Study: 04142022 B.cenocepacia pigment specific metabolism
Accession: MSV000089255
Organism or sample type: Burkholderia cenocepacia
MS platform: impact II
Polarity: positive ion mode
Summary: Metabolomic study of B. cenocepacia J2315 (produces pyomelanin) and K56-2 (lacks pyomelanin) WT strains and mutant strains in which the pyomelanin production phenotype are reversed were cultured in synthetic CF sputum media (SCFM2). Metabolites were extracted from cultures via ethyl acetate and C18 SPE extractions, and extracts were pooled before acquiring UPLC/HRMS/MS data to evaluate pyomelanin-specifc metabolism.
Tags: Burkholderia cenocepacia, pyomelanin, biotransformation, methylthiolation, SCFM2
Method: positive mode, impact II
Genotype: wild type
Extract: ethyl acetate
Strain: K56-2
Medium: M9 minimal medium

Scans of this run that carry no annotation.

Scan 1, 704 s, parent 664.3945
        mz  intensity
=====================
  636.3951        155
  635.3983        138
  634.3961        394
  606.3973        252
  605.4006        196
  604.3978        548
  517.3297        175
  335.1590        283
  334.1656        230
  333.1599        771
  320.1646        202
  315.1493        119
  304.1530        354
  303.1565        209
  302.1541       1000
  291.1129        288
  250.1053        103
  248.1063        405
  246.0914        456
  236.0897        144
  235.0511        106
  234.0915        470
  222.0427        181
  218.0600        234
  204.0432        124
  161.9943        124
  159.9931        194
  149.9975        331

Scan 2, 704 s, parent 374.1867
        mz  intensity
=====================
  333.1593         79
  315.1501        102
  303.1495         69
  290.1366         48
  288.1391        177
  287.1186         48
  264.1020        103
  252.1020         66
  248.0890        104
  247.0949         58
  246.0918        366
  236.0890        105
  235.0936         46
  234.0918        408
  216.0808         56
  175.0121         69
  173.0137        223
  161.9935        181
  159.9931        410
  151.9953        228
  151.0006         46
  149.9974       1000
  131.9620         54
  121.9660         87
   91.9552         89
   89.9396         47

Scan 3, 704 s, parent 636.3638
        mz  intensity
=====================
  606.3647        393
  578.3682        251
  577.3690        192
  576.3670        640
  335.1593        476
  334.1660        386
  333.1606        835
  320.1638        252
  305.1284        253
  304.1532        537
  303.1581        264
  302.1547       1000
  292.1327        291
  291.1140        289
  274.1229        409
  248.1055        448
  246.0919        614
  236.0889        313
  235.0505        189
  234.0918        627
  222.0425        313
  218.0607        397
  206.0590        239
  204.0422        197
  161.9935        291
  159.9936        376
  151.9962        280
  149.9975        816

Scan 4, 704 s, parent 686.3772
        mz  intensity
=====================
  686.3740       1000
  388.1445         48
  386.1480         89
  375.1526         45
  374.1601         60
  373.1533        107
  358.1500         92
  357.1474         98
  356.1494        292
  355.1413        194
  337.1313         80
  288.0833         55
  286.0851        138
  274.0846         64
  272.0876         56
  270.0890        208
  258.0722         66
  256.0738        247
  244.0248        111
  240.0422         53
  206.1517        286
  183.9798         59
  173.9780         96
  171.9798        253
  170.9711         73
  131.9306        113
  129.9326        401
  102.9215        113

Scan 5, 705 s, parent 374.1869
        mz  intensity
=====================
  333.1601         55
  315.1499         84
  303.1508         50
  290.1360         61
  288.1383        207
  264.1015         92
  260.1071         42
  252.1020         65
  248.0901         70
  246.0914        302
  236.0900        107
  234.0916        367
  216.0811         89
  175.0120         47
  173.0135        182
  161.9928        177
  159.9933        444
  151.9956        249
  151.0000         40
  149.9975       1000
  131.9616         50
  121.9659         81
   91.9550        116
   62.9287         52

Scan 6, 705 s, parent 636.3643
        mz  intensity
=====================
  606.3635        341
  578.3653        201
  577.3694        208
  576.3665        557
  335.1581        423
  334.1659        290
  333.1596        818
  320.1638        248
  305.1290        218
  304.1527        464
  303.1567        256
  302.1542       1000
  292.1324        233
  291.1124        196
  274.1232        371
  248.1062        432
  246.0916        563
  236.0896        257
  235.0503        182
  234.0914        532
  222.0422        284
  220.0613        200
  218.0602        357
  204.0434        185
  161.9940        277
  159.9929        316
  151.9960        272
  149.9974        721

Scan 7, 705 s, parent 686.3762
        mz  intensity
=====================
  686.3749       1000
  386.1479        105
  375.1520         56
  374.1593         71
  373.1539        110
  358.1478        130
  357.1469        152
  356.1498        331
  355.1423        229
  337.1324         81
  288.0829         56
  286.0836        192
  274.0843         95
  273.1942         58
  272.0865         62
  270.0891        194
  258.0715         89
  256.0734        269
  244.0261        101
  240.0430         64
  206.1519        260
  173.9781        101
  172.9863         55
  171.9795        272
  170.9711         57
  131.9305        136
  129.9323        357
  102.9211         95

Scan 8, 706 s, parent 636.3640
        mz  intensity
=====================
  606.3655        387
  578.3666        205
  576.3673        597
  335.1588        434
  334.1662        303
  333.1606        738
  320.1642        204
  305.1287        231
  304.1528        455
  303.1558        220
  302.1548       1000
  292.1341        242
  291.1137        290
  274.1226        347
  248.1058        417
  246.0920        504
  236.0896        264
  235.0508        180
  234.0916        548
  222.0433        265
  218.0605        404
  206.0593        180
  204.0439        194
  190.0294        191
  161.9942        236
  159.9928        397
  151.9962        251
  149.9978        689

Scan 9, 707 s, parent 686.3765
        mz  intensity
=====================
  686.3750       1000
  388.1452         59
  386.1487         92
  374.1593         75
  373.1524        124
  358.1478        104
  357.1454        133
  356.1494        356
  355.1427        188
  337.1324         78
  288.0851         62
  286.0841        177
  274.0855         72
  272.0876         58
  270.0891        210
  268.0734         53
  258.0727         71
  256.0735        277
  244.0248        117
  240.0406         41
  206.1527        312
  183.9800         50
  173.9787         75
  171.9798        267
  170.9722         65
  131.9305        149
  129.9323        427
  102.9212        124

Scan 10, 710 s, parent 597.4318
        mz  intensity
=====================
  325.2305        193
  324.2260       1000
  297.1977        141
  296.1945        951
  294.2217        156
  293.2078         75
  272.2448         79
  270.2328        149
  266.1962        100
  251.1745        406
  239.1496        147
  223.1426        297
  211.1183        130
  207.1587        232
  183.1615         52
  179.1282        225
  178.1209         53
  150.0885         66
  122.0574        104
  108.0422        165
   95.0339        336

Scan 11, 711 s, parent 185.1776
        mz  intensity
=====================
  183.1497        123
  156.1379         74
  143.1265         87
  142.1226       1000
  128.1067        108
  123.0914         43
  100.0756        293
   72.0805         73

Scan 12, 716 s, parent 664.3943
        mz  intensity
=====================
  636.3952        116
  635.3981        108
  634.3956        295
  606.3964        189
  605.4007        157
  604.3974        448
  517.3293        133
  335.1585        283
  334.1654        234
  333.1597        798
  320.1648        166
  315.1494        120
  304.1526        340
  303.1566        213
  302.1540       1000
  291.1126        292
  250.1051        126
  249.0661        104
  248.1062        393
  246.0912        489
  236.0895        148
  234.0913        437
  222.0426        213
  218.0603        224
  204.0423        132
  161.9943        125
  159.9928        209
  149.9973        316

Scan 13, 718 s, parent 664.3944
        mz  intensity
=====================
  636.3953        130
  635.4000        118
  634.3950        306
  606.3973        199
  605.4011        162
  604.3980        476
  517.3300        134
  335.1590        304
  334.1656        228
  333.1601        781
  320.1649        175
  315.1499        121
  304.1529        354
  303.1567        208
  302.1544       1000
  291.1135        301
  250.1052        119
  248.1063        392
  246.0919        480
  236.0901        145
  234.0917        468
  222.0428        204
  218.0605        217
  204.0435        116
  161.9944        136
  159.9931        206
  151.9958        102
  149.9976        312

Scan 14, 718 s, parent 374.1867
        mz  intensity
=====================
  333.1601         74
  315.1494        108
  303.1495         89
  288.1384        183
  274.1233         45
  264.1017        103
  260.1076         45
  252.1029         77
  248.0901         94
  247.0954         54
  246.0915        370
  236.0897        106
  235.0943         47
  234.0915        417
  216.0815         71
  175.0114         59
  173.0134        249
  161.9939        146
  159.9929        443
  151.9956        241
  151.0009         41
  149.9975       1000
  121.9658         72
  103.9558         41
   91.9554         87

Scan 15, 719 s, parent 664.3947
        mz  intensity
=====================
  636.3950        130
  635.3984        114
  634.3953        315
  606.3978        208
  605.4012        169
  604.3976        469
  517.3297        143
  335.1591        278
  334.1654        229
  333.1602        756
  320.1648        176
  315.1492        125
  304.1529        335
  303.1565        196
  302.1541       1000
  291.1133        275
  288.1384        101
  250.1057        116
  248.1065        397
  246.0916        472
  236.0898        142
  234.0916        434
  222.0427        203
  218.0603        232
  204.0434        128
  161.9946        121
  159.9931        196
  149.9975        310

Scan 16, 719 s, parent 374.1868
        mz  intensity
=====================
  333.1595         77
  315.1498        106
  306.1498         47
  303.1498         79
  290.1365         48
  288.1379        187
  274.1233         42
  264.1021        105
  260.1069         48
  252.1026         85
  248.0895        107
  247.0941         54
  246.0914        367
  236.0905        116
  235.0943         55
  235.0780         48
  234.0914        459
  216.0811         73
  175.0122         61
  173.0134        256
  161.9942        192
  159.9932        425
  151.9957        246
  149.9976       1000
  131.9619         42
  121.9660         89
  103.9557         43
   91.9553        107

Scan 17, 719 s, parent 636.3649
        mz  intensity
=====================
  606.3657        320
  578.3670        206
  576.3665        538
  335.1591        406
  334.1659        310
  333.1607        826
  320.1643        221
  305.1290        220
  304.1530        480
  303.1567        287
  302.1540       1000
  292.1327        218
  291.1126        260
  274.1227        343
  248.1059        397
  246.0919        516
  236.0898        256
  235.0511        181
  234.0914        585
  222.0428        239
  218.0607        373
  206.0601        184
  204.0434        217
  190.0291        179
  161.9950        268
  159.9929        334
  151.9957        275
  149.9977        635

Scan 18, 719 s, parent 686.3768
        mz  intensity
=====================
  686.3755       1000
  388.1441         68
  386.1481        110
  374.1599         61
  373.1523        140
  358.1491        100
  357.1453        147
  356.1497        372
  355.1423        223
  337.1325         77
  288.0833         73
  286.0844        206
  274.0851         76
  272.0874         82
  270.0893        209
  258.0714         93
  256.0733        233
  244.0247         97
  240.0428         82
  206.1518        346
  183.9790         58
  173.9784         92
  172.9860         64
  171.9792        288
  170.9713         67
  131.9305        130
  129.9323        472
  102.9213        131

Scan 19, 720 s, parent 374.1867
        mz  intensity
=====================
  333.1604         60
  315.1491         70
  303.1490         68
  290.1367         57
  288.1386        206
  274.1237         43
  264.1019         86
  260.1075         51
  252.1017         66
  248.0898         92
  247.0950         44
  246.0914        356
  236.0899        100
  235.0771         51
  234.0919        402
  216.0813         84
  175.0121         54
  173.0135        217
  161.9935        171
  159.9930        510
  151.9960        267
  151.0008         43
  149.9976       1000
  131.9617         51
  121.9659         77
  103.9556         46
   91.9554        103
   89.9402         47

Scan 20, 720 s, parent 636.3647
        mz  intensity
=====================
  606.3633        283
  604.3965        172
  578.3661        195
  577.3700        166
  576.3657        493
  335.1591        359
  334.1658        360
  333.1598        667
  320.1649        253
  305.1292        210
  304.1528        457
  303.1566        243
  302.1541       1000
  292.1330        189
  291.1130        256
  274.1227        332
  248.1052        366
  246.0917        564
  236.0892        240
  234.0917        524
  222.0432        296
  218.0605        370
  206.0603        187
  204.0426        234
  161.9936        240
  159.9931        324
  151.9963        283
  149.9974        687

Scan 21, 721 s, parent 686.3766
        mz  intensity
=====================
  686.3757       1000
  388.1447         50
  386.1488        100
  375.1526         53
  373.1530        109
  358.1496         93
  357.1441        121
  356.1490        319
  355.1420        228
  337.1312         88
  288.0843         51
  286.0841        173
  274.0847         68
  272.0877         71
  270.0893        211
  268.0733         50
  258.0721        109
  256.0732        234
  244.0246        106
  240.0437         67
  206.1516        347
  183.9798         55
  173.9779         77
  171.9800        222
  170.9721         53
  131.9304        127
  129.9326        333
  102.9217        115

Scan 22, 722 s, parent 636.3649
        mz  intensity
=====================
  606.3646        249
  576.3658        449
  335.1587        391
  334.1659        353
  333.1605        660
  320.1651        182
  305.1292        222
  304.1528        472
  303.1572        211
  302.1545       1000
  292.1336        242
  291.1130        285
  274.1227        380
  248.1050        436
  246.0920        580
  236.0896        350
  235.0499        195
  234.0917        568
  222.0430        302
  220.0596        186
  218.0608        446
  206.0593        235
  204.0426        188
  190.0286        177
  161.9939        331
  159.9932        403
  151.9961        292
  149.9976        691

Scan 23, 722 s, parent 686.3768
        mz  intensity
=====================
  686.3750       1000
  388.1441         51
  386.1486        106
  375.1523         51
  374.1599         52
  373.1529        123
  358.1482         90
  357.1463        138
  356.1499        328
  355.1431        186
  337.1330         65
  288.0840         60
  286.0839        155
  274.0845         67
  272.0862         60
  270.0897        163
  268.0736         51
  258.0718         78
  256.0739        219
  244.0249         87
  206.1517        289
  173.9783         84
  172.9866         68
  171.9794        223
  170.9718         51
  131.9309        122
  129.9325        376
  102.9219         88

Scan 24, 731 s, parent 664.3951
        mz  intensity
=====================
  636.3950        131
  635.3989        122
  634.3954        333
  606.3975        210
  605.4011        180
  604.3979        512
  517.3299        155
  335.1591        284
  334.1655        242
  333.1602        788
  320.1644        167
  315.1498        129
  304.1529        340
  303.1569        204
  302.1543       1000
  291.1133        288
  250.1055        124
  248.1066        399
  246.0917        486
  236.0900        147
  235.0509        109
  234.0917        474
  222.0427        200
  218.0602        225
  204.0427        126
  161.9945        133
  159.9931        209
  149.9976        291

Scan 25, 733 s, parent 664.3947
        mz  intensity
=====================
  636.3953        133
  635.3988        115
  634.3955        306
  606.3972        197
  605.4009        162
  604.3978        465
  517.3297        143
  335.1589        298
  334.1652        235
  333.1600        766
  320.1640        167
  315.1494        110
  304.1529        340
  303.1566        189
  302.1542       1000
  291.1132        275
  288.1384        100
  250.1055        105
  248.1064        397
  246.0916        463
  236.0900        146
  234.0915        429
  222.0427        196
  218.0603        214
  204.0421        127
  161.9945        126
  159.9931        216
  149.9975        289

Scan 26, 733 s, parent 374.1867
        mz  intensity
=====================
  333.1596         76
  315.1496        103
  303.1497         78
  290.1366         46
  288.1386        188
  264.1018        114
  252.1024         81
  248.0900        105
  246.0914        358
  236.0897         99
  235.0936         48
  235.0751         51
  234.0910        415
  216.0812         67
  175.0117         58
  173.0132        258
  161.9937        163
  159.9928        446
  151.9958        246
  151.0008         41
  149.9973       1000
  131.9615         49
  121.9659         79
   91.9551         92

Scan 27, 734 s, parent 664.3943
        mz  intensity
=====================
  636.3945        135
  635.3994        115
  634.3957        331
  606.3975        213
  605.4012        174
  604.3980        495
  517.3295        151
  335.1589        288
  334.1653        235
  333.1601        796
  320.1644        174
  315.1495        118
  304.1527        362
  303.1565        214
  302.1542       1000
  291.1131        293
  250.1055        117
  248.1064        406
  246.0916        477
  236.0898        151
  235.0506        101
  234.0915        448
  222.0427        201
  218.0601        230
  204.0432        123
  161.9946        147
  159.9932        215
  149.9976        297

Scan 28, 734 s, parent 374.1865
        mz  intensity
=====================
  333.1608         74
  315.1490        101
  303.1508         87
  290.1374         60
  288.1386        178
  287.1188         47
  274.1230         43
  264.1024        115
  260.1080         43
  252.1022         82
  248.0901        101
  247.0954         51
  246.0915        409
  236.0894        119
  235.0945         52
  235.0763         54
  234.0916        436
  216.0814         76
  175.0118         60
  173.0133        252
  161.9934        175
  159.9930        468
  151.9958        227
  151.0008         52
  149.9975       1000
  131.9615         54
  121.9661         78
   91.9555         99

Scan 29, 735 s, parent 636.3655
        mz  intensity
=====================
  606.3654        329
  576.3664        427
  517.3286        166
  335.1590        348
  334.1661        347
  333.1594        693
  320.1645        200
  305.1289        191
  304.1528        471
  303.1572        229
  302.1540       1000
  292.1328        167
  291.1139        226
  274.1224        301
  249.0659        163
  248.1054        379
  246.0913        541
  236.0889        254
  234.0915        534
  222.0430        277
  220.0584        157
  218.0598        330
  206.0592        160
  204.0421        193
  161.9932        232
  159.9931        317
  151.9957        270
  149.9973        575

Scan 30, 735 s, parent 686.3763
        mz  intensity
=====================
  686.3742       1000
  388.1440         51
  386.1487         90
  375.1532         44
  374.1589         45
  373.1523        111
  358.1490         98
  357.1467        112
  356.1497        318
  355.1424        191
  337.1304         80
  288.0817         54
  286.0836        163
  274.0844         68
  272.0879         70
  270.0889        171
  258.0717         93
  256.0735        258
  244.0243        107
  240.0423         71
  206.1514        318
  183.9795         69
  173.9776         91
  172.9855         52
  171.9795        221
  131.9309        117
  129.9324        398
  102.9214         87

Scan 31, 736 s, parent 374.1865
        mz  intensity
=====================
  333.1602         68
  315.1499         88
  303.1509         71
  290.1378         57
  288.1392        199
  264.1026        107
  260.1078         46
  252.1033         75
  248.0900         83
  247.0962         51
  246.0917        373
  236.0898        110
  235.0946         52
  235.0773         50
  234.0918        421
  216.0813         89
  175.0119         59
  173.0136        218
  161.9929        197
  159.9933        534
  151.9961        250
  151.0010         53
  149.9977       1000
  131.9619         61
  121.9662         83
   91.9555        118
   89.9400         46
   62.9286         45

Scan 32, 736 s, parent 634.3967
        mz  intensity
=====================
  606.3632        215
  604.3972        245
  576.3666        331
  561.3414        148
  517.3290        261
  335.1590        260
  334.1663        346
  333.1597        731
  320.1650        178
  304.1523        279
  303.1559        208
  302.1541       1000
  291.1136        260
  274.1231        285
  264.1029        140
  249.0669        149
  248.1058        367
  246.0915        514
  236.0892        143
  235.0506        144
  234.0912        634
  222.0430        232
  218.0607        350
  216.0805        141
  190.0291        151
  161.9954        191
  159.9930        282
  149.9975        616

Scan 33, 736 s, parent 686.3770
        mz  intensity
=====================
  686.3759       1000
  388.1442         58
  386.1482        103
  374.1603         60
  373.1526        103
  358.1484        118
  357.1463        120
  356.1496        335
  355.1421        203
  337.1320         84
  288.0838         63
  286.0847        161
  274.0853         76
  272.0872         73
  270.0888        232
  268.0728         58
  258.0732         84
  256.0736        262
  244.0250        106
  240.0410         56
  206.1519        326
  173.9780         74
  172.9864         64
  171.9796        267
  170.9705         58
  131.9304        112
  129.9324        393
  102.9217        105

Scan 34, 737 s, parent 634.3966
        mz  intensity
=====================
  606.3662        186
  604.3972        234
  576.3668        327
  561.3433        143
  517.3290        196
  335.1598        210
  334.1674        313
  333.1604        708
  320.1648        201
  304.1532        279
  303.1572        148
  302.1544       1000
  292.1351        138
  291.1130        217
  274.1223        222
  249.0659        133
  248.1067        326
  246.0918        507
  236.0899        138
  235.0513        135
  234.0918        535
  222.0420        181
  218.0602        288
  204.0433        159
  161.9958        196
  159.9932        252
  151.9958        158
  149.9974        575

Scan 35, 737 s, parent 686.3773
        mz  intensity
=====================
  686.3750       1000
  388.1454         61
  386.1487        119
  374.1582         60
  373.1533        102
  358.1479         99
  357.1447        132
  356.1494        338
  355.1425        230
  337.1313         71
  288.0816         65
  286.0847        183
  274.0846         74
  272.0880         58
  270.0892        203
  258.0715        101
  256.0736        258
  244.0257         97
  240.0430         68
  206.1518        315
  183.9795         67
  173.9778         86
  172.9864         54
  171.9798        245
  170.9720         49
  131.9307        114
  129.9326        460
  102.9216        109

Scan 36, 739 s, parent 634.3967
        mz  intensity
=====================
  606.3666        194
  604.3961        244
  576.3664        323
  517.3285        205
  335.1590        231
  334.1662        320
  333.1592        748
  320.1642        191
  304.1526        271
  303.1569        194
  302.1543       1000
  292.1322        133
  291.1134        262
  274.1223        219
  249.0666        136
  248.1065        334
  246.0918        557
  236.0881        147
  235.0507        145
  234.0916        549
  222.0427        220
  218.0605        312
  204.0431        191
  190.0295        132
  161.9948        187
  159.9934        272
  151.9968        142
  149.9973        581

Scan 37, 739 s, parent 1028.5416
        mz  intensity
=====================
 1028.5387         89
 1026.5400         73
  730.3124        194
  729.3160        322
  728.3138        980
  727.3173        365
  726.3144       1000
  467.1455         69
  415.0908        104
  413.0937         96
  398.0853         93
  397.0814        118
  395.0811        110
  386.0832         78
  385.0851         98
  384.0845        373
  383.0859        135
  382.0854        416
  380.0706        102
  367.0695        127
  366.0739         69
  365.0715        149
  328.0223        120
  326.0222        174
  316.1331         77
  314.0237         68
  282.9747        122
  280.9774        125

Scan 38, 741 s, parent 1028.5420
        mz  intensity
=====================
 1028.5415         85
 1026.5443         73
  730.3130        201
  729.3170        291
  728.3134        973
  727.3185        367
  726.3150       1000
  415.0915         81
  413.0918         91
  400.0872         66
  398.0851         68
  397.0825        104
  396.0869         60
  395.0805        104
  386.0844         67
  385.0849         77
  384.0848        332
  383.0857        123
  382.0856        388
  380.0716        103
  367.0700        120
  366.0739         68
  365.0707        129
  328.0227        107
  326.0222        147
  314.0225         64
  282.9758        100
  280.9776        130

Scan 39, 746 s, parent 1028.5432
        mz  intensity
=====================
 1028.5396         90
  730.3118        220
  729.3160        333
  728.3135       1000
  727.3174        356
  726.3143        970
  467.1446         74
  415.0900         87
  413.0927        113
  398.0847         82
  397.0825        129
  396.0870         71
  395.0805        116
  386.0835         70
  385.0866         83
  384.0842        373
  383.0862        124
  382.0852        421
  380.0710        102
  367.0691        140
  366.0734         69
  365.0706        158
  328.0226        119
  326.0220        178
  316.1339         90
  314.0242         73
  282.9755        107
  280.9770        126

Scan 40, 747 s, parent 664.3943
        mz  intensity
=====================
  636.3952        153
  635.3994        124
  634.3964        340
  606.3971        231
  605.4016        192
  604.3982        544
  517.3301        167
  335.1592        302
  334.1659        238
  333.1603        811
  320.1646        179
  315.1499        128
  304.1531        363
  303.1567        208
  302.1545       1000
  291.1136        301
  288.1387        106
  250.1060        124
  248.1065        394
  246.0917        490
  236.0902        145
  234.0918        450
  222.0429        203
  218.0605        233
  204.0429        123
  161.9946        132
  159.9932        217
  149.9977        294

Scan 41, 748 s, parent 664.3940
        mz  intensity
=====================
  636.3954        164
  635.3986        133
  634.3960        363
  606.3974        242
  605.4014        193
  604.3977        567
  517.3297        166
  335.1591        282
  334.1652        237
  333.1600        782
  320.1646        162
  315.1494        120
  304.1527        342
  303.1566        214
  302.1543       1000
  291.1131        283
  288.1386        103
  250.1056        112
  248.1067        386
  246.0916        476
  236.0898        135
  234.0917        444
  222.0428        194
  218.0603        226
  204.0423        114
  161.9946        137
  159.9932        195
  149.9975        282

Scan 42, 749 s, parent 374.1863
        mz  intensity
=====================
  333.1605         86
  315.1493        113
  303.1503         94
  290.1364         50
  288.1390        206
  287.1177         50
  274.1237         49
  264.1022        117
  252.1026         97
  248.0901        107
  247.0950         44
  246.0916        404
  236.0897        110
  235.0946         53
  235.0768         53
  234.0913        448
  216.0814         80
  175.0120         71
  173.0137        260
  161.9938        186
  159.9931        466
  151.9959        244
  151.0009         46
  149.9975       1000
  131.9614         44
  121.9658         66
  103.9553         42
   91.9553         95

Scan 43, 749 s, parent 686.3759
        mz  intensity
=====================
  686.3754       1000
  388.1439         82
  386.1493         97
  374.1588         64
  373.1536        112
  358.1493        117
  357.1449        147
  356.1497        352
  355.1427        214
  337.1307         88
  288.0846         62
  286.0840        185
  274.0846         92
  272.0874         67
  270.0901        196
  268.0734         54
  258.0720        108
  256.0737        261
  244.0252        112
  240.0429         52
  206.1521        300
  183.9793         61
  173.9781         85
  171.9796        221
  170.9719         56
  131.9305        137
  129.9322        369
  102.9215        107

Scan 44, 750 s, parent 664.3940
        mz  intensity
=====================
  636.3951        183
  635.3987        152
  634.3959        420
  606.3974        290
  605.4016        232
  604.3983        666
  572.3842        113
  517.3298        207
  335.1590        291
  334.1655        257
  333.1600        809
  320.1646        187
  315.1494        115
  304.1527        358
  303.1565        218
  302.1542       1000
  291.1131        280
  250.1057        110
  248.1065        384
  246.0916        453
  236.0899        150
  234.0917        423
  222.0427        198
  218.0603        216
  204.0427        118
  161.9946        130
  159.9934        193
  149.9976        276

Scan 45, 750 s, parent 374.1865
        mz  intensity
=====================
  333.1598         78
  315.1495         96
  303.1497         76
  290.1372         52
  288.1385        175
  274.1232         43
  264.1023        125
  260.1075         46
  252.1021         76
  248.0901         95
  247.0947         46
  246.0912        374
  236.0899        105
  235.0933         58
  235.0764         56
  234.0914        432
  216.0806         73
  175.0117         54
  173.0134        244
  161.9934        179
  159.9930        452
  151.9958        230
  151.0002         46
  149.9974       1000
  121.9661         85
   91.9555         94
   89.9394         41

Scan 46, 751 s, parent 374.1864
        mz  intensity
=====================
  333.1605         73
  315.1498        113
  303.1494         96
  290.1365         45
  288.1382        195
  264.1024        129
  260.1072         48
  252.1020         98
  248.0900        103
  247.0952         49
  246.0914        412
  236.0898        111
  235.0934         58
  235.0781         58
  234.0917        473
  216.0810         74
  175.0119         62
  173.0136        251
  161.9936        191
  159.9932        479
  151.9958        225
  151.0006         43
  149.9974       1000
  131.9617         44
  121.9660         65
   91.9552        100

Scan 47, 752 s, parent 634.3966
        mz  intensity
=====================
  606.3662        182
  604.3976        260
  576.3664        301
  561.3434        156
  517.3287        238
  335.1595        234
  334.1662        351
  333.1595        764
  320.1648        201
  304.1523        303
  303.1561        202
  302.1540       1000
  292.1334        149
  291.1131        247
  274.1228        219
  264.1023        141
  248.1061        344
  246.0917        563
  236.0890        161
  235.0503        139
  234.0915        552
  222.0427        219
  218.0604        312
  204.0441        150
  161.9945        178
  159.9927        323
  151.9954        148
  149.9975        598

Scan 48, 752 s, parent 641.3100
        mz  intensity
=====================
  613.3109        428
  612.3148        258
  611.3110        861
  412.1366        180
  410.1393        378
  361.0909        218
  359.0915        674
  333.1599        213
  315.1498        176
  304.1534        168
  303.1523        210
  303.0291        247
  302.1557        197
  290.1363        176
  288.1389        404
  264.1021        207
  248.0905        249
  246.0918        784
  238.9513        209
  236.0901        386
  234.0917        848
  230.9548        185
  228.9560        641
  216.0807        179
  161.9920        201
  159.9931        526
  151.9958        409
  149.9976       1000

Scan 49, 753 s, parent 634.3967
        mz  intensity
=====================
  606.3694        235
  604.3978        232
  576.3661        349
  517.3317        201
  335.1582        258
  334.1667        314
  333.1602        792
  320.1646        250
  304.1528        303
  303.1567        182
  302.1544       1000
  292.1330        186
  291.1134        258
  274.1225        209
  264.1041        143
  249.0667        147
  248.1058        332
  246.0915        561
  236.0899        179
  235.0504        164
  234.0916        594
  222.0429        211
  218.0599        374
  204.0428        165
  161.9953        182
  159.9932        329
  151.9962        180
  149.9978        623

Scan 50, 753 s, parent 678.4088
        mz  intensity
=====================
  650.4092        316
  649.4124        240
  648.4104        649
  620.4138        371
  619.4172        315
  618.4119        813
  349.1736        257
  348.1813        225
  347.1749        741
  335.1587        288
  334.1685        334
  333.1604        698
  318.1669        354
  317.1705        247
  316.1692       1000
  314.1544        317
  304.1527        332
  302.1544        920
  291.1129        433
  260.1051        263
  248.1062        700
  246.0915        852
  236.0897        237
  234.0914        696
  218.0598        385
  164.0125        222
  159.9929        273
  149.9972        507

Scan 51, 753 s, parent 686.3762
        mz  intensity
=====================
  686.3755       1000
  390.1819        124
  386.1473        121
  374.1594         78
  373.1534        149
  359.1772        166
  358.1500        108
  357.1484        167
  356.1488        367
  355.1424        201
  337.1332         91
  328.1695        237
  326.1540        101
  288.0844         88
  286.0846        169
  274.0847         83
  273.1155         63
  272.1065        138
  270.0897        229
  258.0728         88
  256.0739        267
  244.0253        103
  206.1513        326
  173.9774        106
  171.9795        231
  131.9305        138
  129.9325        417
  102.9214        107
